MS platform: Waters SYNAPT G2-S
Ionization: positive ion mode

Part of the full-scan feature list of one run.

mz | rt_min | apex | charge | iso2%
207.111 | 4.84 | 5.9e2 | - | -
193.121 | 4.91 | 2.2e3 | - | -
223.169 | 4.91 | 1.7e3 | - | -
233.076 | 4.91 | 1.5e3 | - | -
281.173 | 4.91 | 9.9e2 | - | -
261.129 | 4.91 | 3.6e2 | - | -
135.993 | 4.91 | 2.4e2 | - | -
182.080 | 4.91 | 1.5e2 | - | -
305.185 | 4.97 | 2.2e3 | 1 | -
177.054 | 4.97 | 1.7e3 | - | -
153.019 | 4.97 | 1.6e3 | - | -
263.128 | 4.97 | 1.2e3 | - | -
289.102 | 4.97 | 1.1e3 | - | -
455.187 | 4.97 | 8.7e2 | - | -
130.967 | 4.97 | 6.1e2 | - | -
167.106 | 4.97 | 5.6e2 | - | -
427.158 | 4.97 | 5.5e2 | - | -
218.926 | 4.97 | 4.8e2 | - | -
411.235 | 4.97 | 4.8e2 | - | -
345.178 | 4.97 | 2.9e2 | - | -
123.044 | 4.97 | 2.7e2 | - | -
385.146 | 5.03 | 1.4e3 | - | -
469.168 | 5.03 | 3.5e2 | - | -
153.066 | 5.03 | 2.9e2 | - | -
261.113 | 5.03 | 2.4e2 | - | -
305.101 | 5.11 | 1.8e3 | - | -
451.180 | 5.11 | 1.5e3 | - | -
467.188 | 5.11 | 7.7e2 | - | -
114.971 | 5.11 | 6.3e2 | - | -
383.132 | 5.11 | 6.2e2 | - | -
223.908 | 5.11 | 5.2e2 | - | -
181.933 | 5.11 | 3.3e2 | - | -
489.196 | 5.11 | 3.0e2 | - | -
111.969 | 5.11 | 2.2e2 | - | -
269.911 | 5.11 | 2.1e2 | - | -
159.957 | 5.17 | 1.3e3 | - | -
271.205 | 5.17 | 6.2e2 | - | -
214.918 | 5.17 | 4.0e2 | - | -
101.940 | 5.17 | 3.0e2 | - | -
235.169 | 5.24 | 2.1e3 | - | -
